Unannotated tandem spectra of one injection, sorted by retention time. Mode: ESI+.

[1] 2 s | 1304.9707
<mz>622.0275 701.9596 702.9639 703.9632 704.9644 711.9532 713.9420</mz>
<abundance>7 100 12 38 9 7 4</abundance>

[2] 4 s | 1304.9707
<mz>684.0062 701.9603 702.9598 703.9592 704.9568 711.9593 713.9605 1304.9745</mz>
<abundance>3 100 10 41 8 8 3 16</abundance>

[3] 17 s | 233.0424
<mz>94.0679 110.0613 124.0766 125.0796 138.0543 151.0056</mz>
<abundance>7 34 100 11 20 6</abundance>

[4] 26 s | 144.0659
<mz>70.9959 98.0610 99.0261 112.0221 113.0299 114.0337 115.0257 126.0376 127.0405 131.0622 132.0684</mz>
<abundance>2 2 3 33 100 9 3 26 3 2 4</abundance>

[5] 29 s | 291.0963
<mz>99.0440 115.0409 120.0811 121.0290 127.0383 130.0844 130.1244 130.9784 132.9563 133.0773 139.0464 147.0698 148.0754 148.9850 160.0757 161.0597 162.0575 164.0714 168.9818 174.0887 175.1466 187.0941 188.9839 195.1105 202.0889 203.0847 204.1003 219.0908 244.0985 246.1084 247.1051 272.1289 274.1124 289.1200 289.1533 291.0952</mz>
<abundance>12 5 6 70 8 6 9 8 7 6 5 5 10 11 8 5 6 6 6 8 9 5 8 8 10 5 7 5 7 7 5 5 6 10 8 100</abundance>

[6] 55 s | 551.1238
<mz>117.0328 135.0443 145.0278 163.0390 164.0422 195.0865 197.0947 237.0061 273.0271 333.0327 347.0441 377.0870 393.0512 394.0435 411.0569 429.0707 430.0837 548.2366</mz>
<abundance>3 7 12 100 11 18 3 5 5 2 3 3 6 2 11 19 3 3</abundance>

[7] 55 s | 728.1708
<mz>163.0389 164.0419 185.0198 197.0437 215.0518 359.0730 377.0851 378.0879 411.0603 429.0653</mz>
<abundance>73 5 8 4 13 8 100 13 4 4</abundance>

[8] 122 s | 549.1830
<mz>138.0663 163.0395 164.0427 195.0881 196.0908</mz>
<abundance>5 26 3 100 11</abundance>

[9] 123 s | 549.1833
<mz>138.0666 163.0395 164.0427 195.0881 196.0910</mz>
<abundance>5 24 3 100 11</abundance>

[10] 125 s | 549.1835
<mz>138.0666 163.0396 164.0429 195.0882 196.0911</mz>
<abundance>5 24 3 100 11</abundance>

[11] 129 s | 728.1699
<mz>163.0395 164.0424 195.0882 215.0546 355.1008 374.0762 377.0852 378.0873 411.0613 429.0711 585.1122</mz>
<abundance>37 3 2 3 2 6 100 13 3 3 5</abundance>

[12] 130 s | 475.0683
<mz>212.9842 226.9638 230.9951 318.9897 332.0176 333.0253 334.0140 335.0215 336.0236 337.0251 352.0238 353.0324</mz>
<abundance>11 3 13 5 3 7 53 100 20 4 3 5</abundance>

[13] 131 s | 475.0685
<mz>212.9850 226.9640 230.9956 318.9905 332.0158 333.0251 334.0139 335.0214 336.0238 337.0246 352.0260 353.0314</mz>
<abundance>10 3 14 6 2 8 51 100 18 4 3 5</abundance>

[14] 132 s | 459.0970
<mz>163.0406 164.0434 179.0035 180.0052 195.0885 197.0127 198.0143 215.0230 216.0261 217.0232 233.0330 234.0368 319.0483 320.0468 321.0104 335.0234 337.0606 338.0642 355.0701</mz>
<abundance>14 3 48 4 9 79 4 100 6 2 58 6 13 2 2 3 31 5 8</abundance>

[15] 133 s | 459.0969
<mz>135.0433 163.0395 164.0435 179.0022 180.0080 195.0889 195.9702 197.0124 198.0193 215.0233 216.0267 233.0347 234.0370 252.9790 253.9818 319.0504 321.0074 334.0165 335.0197 337.0596 338.0621 355.0686 456.1959</mz>
<abundance>4 24 10 48 5 8 5 92 3 100 12 54 5 3 3 15 5 5 5 35 7 9 3</abundance>

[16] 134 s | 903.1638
<mz>145.0257 163.0394 164.0425 195.0877 337.0906 355.0107 355.9972 357.0063 358.0084 359.0107 368.0193 369.0264 374.0084 374.0762 385.0406 387.0379 388.0436 392.0164 409.0230 411.0555 429.0675 513.0452 529.0703 531.0585 532.0605 547.0732 548.0637 549.0697 550.0729 551.0782 551.1368 567.1094 585.1139 747.1464 748.1531 749.1444</mz>
<abundance>3 100 6 8 9 4 5 53 11 3 5 5 3 7 5 38 7 4 7 3 3 3 4 40 11 4 5 31 8 4 8 3 7 24 8 3</abundance>

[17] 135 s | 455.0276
<mz>117.0338 121.0288 135.0452 145.0285 157.0750 163.0388 164.0432 177.0534 195.0864 234.9691 235.9747 248.9478 250.9777 252.9790 275.9771 276.9796 302.9965 319.0757 326.9945 330.9863 345.0013 361.0046 363.0074 373.0028 391.0122 409.0162</mz>
<abundance>8 3 12 13 2 100 8 4 2 9 2 12 2 19 2 3 6 3 6 8 4 2 3 3 3 2</abundance>

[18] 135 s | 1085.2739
<mz>163.0396 164.0441 177.0556 374.0763 377.0847 378.0878 379.0904 747.1454 748.1470 763.1215</mz>
<abundance>28 3 2 3 100 20 3 8 3 2</abundance>

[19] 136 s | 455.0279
<mz>117.0337 135.0444 145.0288 163.0396 164.0427 177.0545 195.0885 234.9695 248.9492 249.9499 250.9898 252.9790 253.9833 266.9590 275.9730 276.9776 277.9811 302.9929 326.9971 327.9934 330.9900 331.9915 336.9786 337.0906 345.0061 354.9899 363.0137 373.0017 391.0077 409.0182</mz>
<abundance>4 16 14 100 10 5 5 15 14 3 4 24 4 2 4 6 2 9 2 2 14 2 3 4 3 2 5 2 2 3</abundance>

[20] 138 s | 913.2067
<mz>145.0286 163.0395 164.0432 177.0553 337.0928 355.1054 371.0194 378.9912 391.0062 409.0226 410.0238 411.0240 553.0460 558.1312 571.0523 745.1080 747.1404 748.1488 761.1617 763.1150 764.1161</mz>
<abundance>5 100 12 18 2 3 2 6 2 17 6 4 4 2 6 5 13 4 6 8 3</abundance>

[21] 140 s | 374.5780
<mz>89.0405 107.0481 117.0358 124.9913 135.0446 143.0034 145.0264 161.0122 163.0390 164.0437 171.0005 185.0118 189.0080 195.0862 197.0451 200.9895 203.0240 212.9867 230.9967 231.0152 237.0079 249.0278 255.0204 273.0281 323.0520 335.0216 372.1472</mz>
<abundance>6 6 14 7 39 6 21 5 100 15 7 5 9 8 6 5 5 9 9 8 17 5 23 27 5 13 6</abundance>

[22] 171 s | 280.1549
<mz>117.0330 120.0803 145.0280 146.0342 148.0720 149.0589 150.0614 177.0550 178.0588 206.0559 212.9840 221.0811 222.0818 233.1627 280.1582</mz>
<abundance>10 2 37 7 2 8 3 67 5 8 2 100 10 2 2</abundance>

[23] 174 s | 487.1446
<mz>132.1045 137.0234 145.0317 163.0403 164.0428 195.0900 197.1287 243.1330 296.0910 326.1224 327.1307 484.1848 484.2225 485.1852 487.1471</mz>
<abundance>19 8 6 100 9 12 16 28 6 6 30 6 7 9 8</abundance>

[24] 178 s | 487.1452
<mz>135.0449 145.0289 163.0394 164.0420 195.0910 311.1027 327.1386 485.1538 485.1984</mz>
<abundance>8 9 100 12 9 6 6 9 8</abundance>

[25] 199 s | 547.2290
<mz>70.0677 96.0437 145.0286 161.0584 163.0394 177.0551 178.0578 190.0865 205.0852 211.1446 212.1436 230.0762 236.0956 257.0808 270.0775 274.1164 283.0593 295.0602 297.0740 311.0804 327.1026 328.1171 355.1035 365.1137 526.1948 527.1825 544.1811 544.2244 544.3040 545.1846 545.2569 547.2210</mz>
<abundance>6 6 12 5 40 23 5 8 5 100 8 5 6 6 5 5 6 6 10 6 8 7 7 10 8 5 13 17 8 19 9 16</abundance>

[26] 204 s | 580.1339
<mz>117.0343 135.0427 145.0283 146.0292 149.0602 163.0399 164.0398 177.0553 178.0585 209.1282 248.9869 290.9971 351.1061 387.0176 391.0975 393.0083 405.0244 423.0392 425.0342 577.2271 577.2880 578.1772 578.2283</mz>
<abundance>4 2 25 4 2 17 2 100 12 8 3 3 2 2 4 3 6 10 9 4 2 3 5</abundance>

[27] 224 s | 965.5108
<mz>145.0499 163.0607 229.1225 239.1800 257.1547 257.1897 267.1746 285.1854 286.1890 287.1920 303.1959 304.1998</mz>
<abundance>5 4 4 8 4 2 2 100 22 2 43 9</abundance>

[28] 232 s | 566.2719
<mz>110.0722 120.0797 145.0292 153.0542 156.0775 157.0790 159.0907 160.0941 163.0371 170.0632 175.0403 177.0537 195.0942 196.0668 203.0737 209.1271 227.0668 283.0572 286.1041 289.1137 311.0924 313.1775 324.1364 325.1279 329.1070 342.1604 369.1800 370.1410 375.0715 378.2044 548.1874 563.1974 563.2416 564.1870 564.2635 566.2686</mz>
<abundance>39 6 8 6 100 7 44 5 23 6 8 14 5 5 6 6 5 5 7 7 17 10 7 18 7 14 7 6 6 6 6 10 15 20 36 50</abundance>

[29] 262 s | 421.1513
<mz>103.0754 117.0318 135.0449 137.0612 139.0403 145.0281 147.0434 163.0396 164.0424 202.1074 229.0803 241.1056 242.1103 319.0768 418.1632 419.1642</mz>
<abundance>2 3 11 2 6 11 2 100 9 2 2 11 3 3 2 4</abundance>

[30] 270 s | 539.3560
<mz>86.0977 87.1001 120.0808 131.1174 137.0586 147.0465 155.0840 163.0374 183.0764 188.0728 191.0740 195.0852 199.1805 227.1760 233.0825 261.1297 268.1649 269.1686 296.1627 297.1619 310.1117 333.1374 344.1397 346.1291 364.2237 368.1507 381.2504 382.2526 409.2437 410.1348 410.2489 411.2466 536.1555 536.2228 537.2191 537.3329</mz>
<abundance>100 10 6 7 4 4 6 11 8 3 4 5 25 11 3 3 24 3 52 9 3 3 3 3 3 3 45 9 59 3 14 3 3 3 5 3</abundance>

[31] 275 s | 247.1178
<mz>121.0763 122.0862 135.0913 137.0625 158.0721 159.0903 187.0877 188.0905 192.0993 204.0681 213.1016 214.0726 215.0821 229.0972 230.1043 231.1057 245.1309</mz>
<abundance>16 5 21 6 5 9 14 10 5 6 28 8 31 100 56 5 46</abundance>

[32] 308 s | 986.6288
<mz>120.0813 163.0379 983.3943 984.3769 986.6301</mz>
<abundance>7 6 5 5 100</abundance>

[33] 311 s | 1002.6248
<mz>163.0392 180.1056 211.1425 293.1847 310.2157 360.1670 390.2389 489.3074 490.3130 572.3502 573.3494 590.3566 591.3640 671.4223 689.4133 690.4335 758.4426 760.4606 761.4581 871.5265 873.5460 874.5502 984.6115 1002.6252</mz>
<abundance>1 1 1 1 1 1 3 5 1 2 1 2 2 1 3 1 1 6 3 2 3 2 1 100</abundance>

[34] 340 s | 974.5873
<mz>163.0412 861.5170 974.5884</mz>
<abundance>4 3 100</abundance>

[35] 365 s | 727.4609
<mz>72.0825 74.0610 133.9704 143.1184 157.1345 173.1321 184.1341 185.1284 201.1215 245.1843 272.1627 285.1858 295.1650 313.1770 314.1819 366.2404 384.2517 394.2340 395.2386 412.2430 413.2465 483.2814 484.2838 485.2892 596.3728 622.0433 725.3136</mz>
<abundance>11 5 4 4 17 4 5 7 6 6 4 5 29 44 13 8 17 65 15 100 21 69 12 6 7 4 4</abundance>

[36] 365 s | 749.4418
<mz>523.2707 590.3523 592.3317 636.3541 637.3519 705.4188 729.9388 747.4197 749.4420</mz>
<abundance>3 3 5 14 5 3 4 3 100</abundance>

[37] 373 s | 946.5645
<mz>622.0143 832.4617 946.5660</mz>
<abundance>6 8 100</abundance>

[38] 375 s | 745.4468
<mz>545.3707 745.4464</mz>
<abundance>4 100</abundance>

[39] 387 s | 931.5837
<mz>622.0337 683.1561 931.5861</mz>
<abundance>8 4 100</abundance>

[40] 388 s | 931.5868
<mz>622.0290 818.4942 931.5838</mz>
<abundance>11 5 100</abundance>

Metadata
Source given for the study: food metagenome
Mass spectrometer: maXis
Preparation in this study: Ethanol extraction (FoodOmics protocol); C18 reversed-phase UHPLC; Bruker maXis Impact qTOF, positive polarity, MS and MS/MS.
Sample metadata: extract: ethanol; material: coffee; method: C18 reversed-phase UHPLC, maXis Impact, positive mode
Study: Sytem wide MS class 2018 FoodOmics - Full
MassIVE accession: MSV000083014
